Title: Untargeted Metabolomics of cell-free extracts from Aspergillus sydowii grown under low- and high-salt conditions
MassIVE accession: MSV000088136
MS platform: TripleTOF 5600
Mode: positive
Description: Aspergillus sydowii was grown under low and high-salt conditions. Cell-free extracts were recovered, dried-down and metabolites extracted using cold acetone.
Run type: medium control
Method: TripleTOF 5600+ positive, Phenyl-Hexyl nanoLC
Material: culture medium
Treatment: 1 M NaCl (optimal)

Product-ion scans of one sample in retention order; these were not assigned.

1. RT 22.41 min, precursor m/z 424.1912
{"mz_values": [424.190, 255.083, 377.195, 278.028, 407.329, 379.091, 306.090, 322.030, 337.113, 149.019, 221.962, 239.159, 336.155, 133.085, 239.141, 249.024, 378.177, 337.134], "intensity_values": [100, 85, 69, 21, 20, 18, 17, 13, 12, 12, 8, 8, 6, 6, 6, 6, 6, 5]}

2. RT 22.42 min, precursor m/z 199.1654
{"mz_values": [111.115, 199.167, 69.072, 71.050, 157.982, 157.066, 125.101, 111.040, 98.983, 139.109, 171.080], "intensity_values": [100, 58, 32, 16, 6, 6, 5, 5, 5, 4, 3]}

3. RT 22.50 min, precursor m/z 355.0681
{"mz_values": [355.071, 267.000, 119.086, 73.048, 187.113, 281.051, 339.047, 107.073, 272.897, 320.184, 295.893, 254.878, 216.099, 285.015, 105.037, 337.192, 299.156, 272.876], "intensity_values": [100, 45, 9, 7, 5, 4, 3, 2, 2, 2, 2, 2, 2, 1, 1, 1, 1, 1]}

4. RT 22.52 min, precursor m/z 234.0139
{"mz_values": [188.984, 217.108, 188.012, 158.973, 160.955, 160.988, 192.979, 175.978, 218.995, 111.119, 206.992, 129.127, 146.968, 192.008, 187.999, 199.169, 146.981, 217.179], "intensity_values": [100, 38, 19, 17, 16, 14, 11, 10, 9, 7, 7, 7, 7, 5, 5, 5, 4, 4]}

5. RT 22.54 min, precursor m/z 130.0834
{"mz_values": [89.061, 61.030], "intensity_values": [100, 34]}

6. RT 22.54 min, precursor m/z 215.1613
{"mz_values": [127.111, 215.161, 109.105, 157.035, 157.017, 139.110, 129.001, 197.153, 127.020, 143.102, 159.034, 98.979, 89.060, 145.126, 127.029], "intensity_values": [100, 55, 31, 17, 10, 9, 8, 8, 7, 5, 4, 3, 3, 2, 2]}

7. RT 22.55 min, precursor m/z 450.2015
{"mz_values": [119.086, 433.180, 135.081, 345.017, 409.127, 351.135, 351.119, 404.195, 368.096, 363.146, 299.099, 327.976, 165.031, 118.836, 91.052], "intensity_values": [100, 59, 11, 10, 7, 6, 5, 4, 4, 4, 3, 3, 3, 2, 2]}

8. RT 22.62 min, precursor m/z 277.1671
{"mz_values": [235.166, 217.141, 193.069, 183.111, 221.116, 235.176, 117.072, 259.174, 221.141, 219.150, 167.111, 259.136, 159.115, 131.088, 173.011, 73.049, 159.077, 203.104], "intensity_values": [100, 96, 52, 50, 42, 39, 35, 30, 28, 28, 24, 22, 18, 16, 12, 12, 12, 7]}

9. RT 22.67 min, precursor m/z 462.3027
{"mz_values": [113.060, 429.090, 341.009, 141.089, 445.275, 341.030, 189.105, 429.131, 99.083, 257.187, 171.100, 55.020], "intensity_values": [100, 27, 24, 20, 19, 17, 13, 9, 5, 5, 4, 4]}

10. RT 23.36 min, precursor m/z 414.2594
{"mz_values": [369.210, 119.086, 414.264, 235.142, 135.081, 396.325, 235.124, 129.057, 249.116], "intensity_values": [100, 72, 28, 7, 5, 5, 3, 2, 2]}

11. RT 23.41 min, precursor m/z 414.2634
{"mz_values": [369.207, 119.085, 414.261, 235.130, 135.080, 235.145, 396.269], "intensity_values": [100, 70, 21, 6, 5, 3, 3]}

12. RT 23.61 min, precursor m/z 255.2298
{"mz_values": [219.212, 237.223, 255.228, 163.145, 173.008, 167.146, 135.118, 153.129, 237.184, 139.113, 125.097, 83.087, 149.130, 57.072, 185.159, 137.131, 111.119, 181.159], "intensity_values": [100, 86, 82, 20, 20, 19, 18, 15, 14, 13, 12, 11, 11, 10, 9, 9, 9, 9]}

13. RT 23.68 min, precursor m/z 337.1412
{"mz_values": [172.116, 116.053, 204.087, 300.876, 254.869, 300.895, 319.186, 148.027, 318.888, 249.187, 337.146, 179.100, 319.219, 103.077, 301.219, 272.874, 137.055, 88.023], "intensity_values": [100, 40, 36, 26, 19, 16, 14, 13, 12, 12, 12, 12, 8, 7, 7, 6, 6, 5]}

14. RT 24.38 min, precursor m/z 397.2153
{"mz_values": [315.165, 175.008, 311.165, 314.165, 310.154, 245.067, 201.017, 356.197, 351.248, 229.051, 215.034, 311.178, 172.983, 243.067, 329.186, 279.209, 257.070, 309.195], "intensity_values": [100, 9, 9, 8, 7, 6, 6, 5, 4, 4, 4, 3, 3, 3, 2, 2, 2, 2]}

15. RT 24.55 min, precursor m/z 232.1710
{"mz_values": [190.985, 143.997, 156.051, 144.981, 232.167, 143.962, 173.009, 162.956, 215.087, 137.961, 215.165, 172.985, 84.962, 114.954, 215.114, 186.984, 116.949, 144.943], "intensity_values": [100, 91, 86, 75, 45, 37, 23, 21, 19, 18, 18, 14, 14, 14, 13, 12, 12, 9]}

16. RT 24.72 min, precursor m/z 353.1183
{"mz_values": [172.116, 204.088, 116.053, 335.294, 57.073, 148.027], "intensity_values": [100, 33, 25, 3, 2, 2]}

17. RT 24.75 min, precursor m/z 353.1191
{"mz_values": [172.116, 204.089, 116.053, 295.189, 148.035, 148.024], "intensity_values": [100, 39, 22, 5, 3, 3]}

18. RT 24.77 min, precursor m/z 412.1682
{"mz_values": [60.058, 279.216, 320.243, 395.355, 172.112, 313.169, 371.207, 130.164, 371.160, 366.146, 324.162, 395.323, 353.126, 371.223, 325.265, 295.206, 279.234, 330.317], "intensity_values": [100, 36, 28, 28, 26, 25, 15, 14, 12, 12, 11, 9, 9, 6, 6, 5, 5, 3]}

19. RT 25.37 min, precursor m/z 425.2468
{"mz_values": [343.198, 384.217, 160.993, 384.238, 175.010, 339.195, 172.989], "intensity_values": [100, 12, 12, 9, 8, 6, 4]}

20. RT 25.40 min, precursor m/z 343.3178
{"mz_values": [285.281, 267.271, 281.053, 267.257, 71.087, 119.035, 163.074, 95.089, 101.024, 111.078, 240.231, 151.148, 249.253, 109.104, 167.177, 59.053], "intensity_values": [100, 65, 42, 25, 17, 14, 13, 12, 11, 8, 8, 5, 4, 4, 3, 3]}

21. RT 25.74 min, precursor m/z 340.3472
{"mz_values": [340.349, 323.323, 305.318, 136.120, 150.136, 303.297, 252.178, 165.153, 135.115, 199.185, 125.135, 322.311, 129.108, 138.137, 111.119, 227.224, 137.132, 241.253], "intensity_values": [100, 23, 14, 2, 2, 2, 2, 2, 1, 1, 1, 1, 1, 1, 1, 1, 1, 1]}

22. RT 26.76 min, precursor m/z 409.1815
{"mz_values": [172.116, 204.088, 116.054, 57.073], "intensity_values": [100, 26, 19, 3]}

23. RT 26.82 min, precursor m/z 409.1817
{"mz_values": [172.115, 204.087, 116.054, 57.072], "intensity_values": [100, 27, 18, 2]}

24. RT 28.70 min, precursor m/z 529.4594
{"mz_values": [487.447, 529.454, 235.166, 219.173, 417.344, 205.117, 167.074, 161.105, 233.196, 149.057, 259.167, 163.126, 97.101, 219.195, 179.077, 85.100], "intensity_values": [100, 94, 55, 35, 14, 9, 7, 7, 6, 5, 4, 3, 3, 3, 3, 2]}

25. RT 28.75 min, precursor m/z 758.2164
{"mz_values": [281.050, 341.017, 415.039, 355.073, 429.092, 221.084, 503.110, 207.032, 326.969, 147.066, 267.002, 415.067, 503.144, 295.106, 359.028, 326.955, 149.043, 460.980], "intensity_values": [100, 64, 32, 30, 23, 17, 16, 11, 11, 9, 7, 7, 5, 5, 4, 3, 3, 3]}
